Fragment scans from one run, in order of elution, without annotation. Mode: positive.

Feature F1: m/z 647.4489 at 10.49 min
121.102	9
130.911	9
135.084	9
202.159	9
250.250	13
252.268	9
261.215	11
262.255	36
264.269	100
265.269	24
282.278	22
292.203	9
304.200	9
316.226	9
346.268	9
368.389	11
534.335	14
535.324	24
538.332	24
609.297	9
614.576	9
647.449	89

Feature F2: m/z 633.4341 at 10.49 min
115.112	19
130.162	19
151.116	18
177.086	41
250.305	23
252.265	19
264.265	63
275.111	19
391.371	20
397.430	20
409.181	21
411.200	18
425.999	18
503.345	23
521.303	70
522.308	27
589.449	17
618.616	17
631.405	27
631.444	24
631.518	20
633.434	100

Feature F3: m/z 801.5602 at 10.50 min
100.081	12
115.080	13
124.069	12
124.089	16
184.073	70
200.120	16
272.194	13
281.097	13
282.091	13
305.164	13
389.250	15
405.175	14
454.283	13
524.360	14
661.633	13
675.469	13
689.651	20
741.535	30
742.529	20
797.516	12
798.607	16
801.557	100

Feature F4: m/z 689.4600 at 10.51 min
118.087	9
179.104	8
217.181	10
222.175	10
235.129	12
239.239	11
264.271	8
282.277	8
308.151	8
309.135	12
310.144	9
321.158	9
371.794	8
549.485	17
550.498	14
551.498	11
577.338	18
610.475	10
686.456	11
687.472	23
687.582	8
689.459	100

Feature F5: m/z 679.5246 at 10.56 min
279.133	36
282.278	11
353.201	10
363.257	10
391.260	100
392.262	42
409.267	25
410.279	11
437.344	10
465.336	27
466.338	10
483.340	10
519.367	16
521.396	20
522.398	11
595.471	39
622.405	10
663.453	15
676.529	11
677.410	23
677.475	12
679.522	26

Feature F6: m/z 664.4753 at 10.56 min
81.070	13
219.140	17
252.270	19
264.268	63
265.271	15
280.156	17
282.277	21
334.200	12
336.214	16
380.206	13
396.239	27
492.333	14
493.100	12
495.257	15
506.346	16
508.360	13
551.327	16
552.350	37
553.356	23
617.398	12
618.623	20
664.480	100

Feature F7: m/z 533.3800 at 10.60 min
119.085	6
179.061	6
196.069	7
220.169	10
221.173	6
230.232	7
251.253	7
266.173	11
281.295	39
282.278	100
299.309	16
336.819	7
361.275	6
378.300	15
379.304	6
419.285	6
421.251	14
422.254	8
531.388	6
531.427	6
531.510	7
533.381	22

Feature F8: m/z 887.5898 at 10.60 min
101.072	13
117.093	13
131.033	27
157.123	14
189.074	13
264.267	13
273.113	13
288.214	16
299.259	13
337.129	20
393.175	16
410.180	15
477.311	13
480.343	13
580.545	14
716.439	18
805.704	13
827.572	23
828.579	19
884.616	13
885.610	13
887.592	100

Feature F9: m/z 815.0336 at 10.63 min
80.950	23
87.044	51
145.089	35
170.204	23
184.075	100
200.124	56
203.128	66
229.142	56
233.172	47
261.170	22
279.181	22
287.176	36
316.200	24
337.667	22
346.228	24
615.498	24
656.612	30
796.660	28
811.491	23
811.578	33
812.548	62
815.038	22

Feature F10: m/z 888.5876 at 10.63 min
87.047	18
131.038	20
189.080	17
206.158	22
251.140	17
315.216	16
346.161	16
365.189	32
368.143	18
404.232	16
405.312	17
419.191	18
421.267	29
477.303	18
563.365	19
604.540	18
705.418	16
764.591	16
808.585	16
824.678	16
828.578	25
888.592	100

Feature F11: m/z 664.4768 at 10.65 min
135.117	12
234.149	13
262.145	8
264.267	22
278.141	15
306.137	13
316.198	11
335.213	11
336.213	9
380.208	9
396.239	13
440.227	20
492.332	12
493.345	10
495.261	9
508.361	10
549.336	11
552.351	40
553.357	20
618.615	9
661.465	20
664.476	100

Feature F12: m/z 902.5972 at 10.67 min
117.091	7
133.010	6
229.138	7
281.174	6
303.119	5
303.171	5
337.221	6
406.184	6
407.190	6
457.471	6
473.207	6
523.287	6
617.506	5
676.374	5
738.552	12
739.537	7
767.595	5
842.582	10
843.583	8
899.587	10
900.576	15
902.598	100

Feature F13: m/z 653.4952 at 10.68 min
91.051	15
111.116	10
121.063	14
157.128	11
211.212	10
234.112	12
249.079	11
252.269	33
253.134	11
259.170	11
264.271	54
265.268	23
282.277	20
305.303	11
371.236	16
539.402	15
549.373	12
650.383	14
651.469	18
651.506	11
651.525	13
653.494	100

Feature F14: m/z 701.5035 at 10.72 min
87.049	6
104.115	6
155.005	6
183.846	6
184.074	100
185.073	10
210.075	6
223.095	13
233.174	7
249.076	9
264.157	6
264.267	9
267.083	8
267.147	6
325.146	6
341.172	6
410.261	7
479.337	6
539.850	6
591.372	8
605.549	9
701.507	24

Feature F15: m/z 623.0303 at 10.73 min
127.033	15
190.243	14
223.175	16
236.236	13
250.214	13
252.267	28
256.269	13
264.268	100
265.273	19
282.278	22
300.988	14
311.262	14
331.948	16
341.359	13
361.155	14
456.693	12
477.985	30
512.278	17
540.014	35
619.378	21
621.386	23
623.032	49

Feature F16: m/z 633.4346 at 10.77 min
49.929	4
149.055	4
151.075	4
171.056	4
225.030	5
242.078	4
252.270	5
254.119	6
264.272	17
265.072	4
265.143	5
282.277	9
310.196	4
409.184	10
410.176	5
478.376	4
521.308	34
522.302	6
523.321	7
524.326	5
631.403	6
633.435	100

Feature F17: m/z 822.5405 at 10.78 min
87.046	13
169.906	14
244.142	13
247.099	22
259.099	14
265.108	20
283.120	47
286.122	13
367.129	14
381.198	14
395.237	21
522.315	15
645.402	20
657.611	21
677.456	18
761.523	24
815.071	15
818.567	39
819.521	74
819.666	17
820.549	100
822.544	99

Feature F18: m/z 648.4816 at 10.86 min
135.079	17
190.120	25
226.123	29
262.252	17
264.267	86
265.272	31
286.143	100
304.155	23
304.199	20
305.158	20
309.206	23
322.163	19
360.220	24
361.224	18
378.229	84
379.229	63
406.220	61
407.225	19
434.286	20
490.353	19
646.625	29
648.482	53

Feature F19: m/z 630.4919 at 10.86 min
146.101	16
151.076	38
167.066	13
169.053	19
179.076	34
195.067	26
197.081	28
221.046	53
223.060	59
224.064	14
239.056	47
241.071	100
251.124	22
264.269	23
297.133	28
298.137	19
313.134	30
369.191	15
381.873	14
521.311	79
523.323	17
628.539	15

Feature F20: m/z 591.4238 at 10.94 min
118.894	9
145.856	9
155.195	9
185.091	7
252.266	13
264.269	100
265.273	16
282.280	18
327.341	11
389.254	8
406.161	8
424.188	8
480.291	8
563.369	8
570.526	8
576.580	13
588.436	9
588.557	20
589.350	8
589.391	10
589.437	9
591.419	20

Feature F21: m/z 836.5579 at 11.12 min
87.047	14
251.124	15
277.109	17
295.117	21
337.126	17
339.148	14
521.356	15
580.421	16
581.409	16
692.553	39
752.566	23
774.556	39
774.649	14
775.548	22
780.593	17
832.580	78
832.683	15
833.542	51
833.586	62
833.692	15
834.566	100
836.552	67

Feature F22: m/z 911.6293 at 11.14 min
151.107	13
235.138	13
245.081	15
275.074	15
277.102	13
316.218	13
326.208	13
359.226	16
370.293	13
378.183	13
381.166	16
387.221	21
388.249	13
415.222	28
416.243	16
477.315	25
478.338	14
572.388	23
664.535	13
908.636	13
909.509	13
911.629	100

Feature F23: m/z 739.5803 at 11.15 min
173.836	9
205.089	11
239.092	14
251.094	29
269.100	15
288.124	16
290.142	9
306.131	32
308.148	100
309.155	17
326.159	8
551.405	9
597.481	9
599.497	8
626.439	8
630.398	16
670.614	9
682.496	11
735.497	10
736.497	12
737.497	13
737.536	15

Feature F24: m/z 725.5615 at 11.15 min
101.071	28
164.103	22
211.062	20
250.143	31
251.090	30
294.133	100
295.141	17
308.148	50
312.144	18
340.211	20
368.210	18
382.222	21
424.264	26
480.334	34
481.329	18
554.400	19
606.565	19
666.518	36
667.534	19
685.442	18
722.653	23
723.480	19

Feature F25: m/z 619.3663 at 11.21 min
87.045	40
111.115	34
113.065	31
193.059	32
195.097	31
250.108	31
263.254	36
263.708	31
264.269	88
281.201	31
282.281	67
355.275	35
476.006	33
510.359	38
529.422	31
540.005	32
545.890	31
616.517	38
616.554	47
617.489	34
617.573	45
619.364	100

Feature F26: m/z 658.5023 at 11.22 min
124.049	23
137.058	23
197.076	31
213.074	23
218.194	29
225.080	60
246.153	24
265.186	27
277.183	38
296.186	22
306.254	29
335.228	23
352.237	27
473.364	25
477.321	100
478.318	32
544.361	26
588.528	23
601.453	25
656.495	50
656.604	36
658.503	42

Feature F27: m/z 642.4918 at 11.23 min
95.974	9
121.065	16
137.058	15
166.060	9
182.037	10
183.062	13
193.050	13
195.068	16
211.061	100
212.061	28
213.076	73
229.069	21
231.091	12
264.267	29
279.155	11
343.214	10
391.278	18
423.193	10
475.297	10
535.325	21
587.424	36
640.407	20

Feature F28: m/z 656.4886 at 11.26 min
109.110	12
153.063	15
171.065	15
223.175	12
240.197	17
260.160	12
262.177	13
268.081	12
269.192	13
286.200	12
288.228	27
352.240	19
378.293	13
419.196	12
432.238	26
477.319	57
478.323	12
544.354	32
545.362	13
588.536	16
589.540	17
656.486	100

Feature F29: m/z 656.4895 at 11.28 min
187.153	13
191.125	12
193.086	11
225.077	14
253.069	12
264.121	13
268.192	20
279.192	17
283.257	12
307.280	11
334.246	13
403.222	12
428.486	11
432.237	14
477.320	43
478.321	16
482.390	15
500.373	11
544.357	42
545.374	26
546.382	30
656.488	100

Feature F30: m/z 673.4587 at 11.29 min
80.945	55
161.135	51
179.102	47
181.089	49
194.135	47
205.195	64
213.080	55
215.075	51
261.190	75
273.041	65
290.199	55
347.195	51
390.330	52
393.254	49
423.301	47
478.321	100
504.360	63
562.392	56
615.548	65
644.504	61
646.941	62
670.430	57

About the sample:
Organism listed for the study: Homo sapiens
MS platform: maXis
Preparation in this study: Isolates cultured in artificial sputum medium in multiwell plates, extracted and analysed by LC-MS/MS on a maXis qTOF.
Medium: artificial sputum medium
Material: culture
Data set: CF Strains ASM Media
Tags: Cystic Fibrosis, isolates, pathogen
Repository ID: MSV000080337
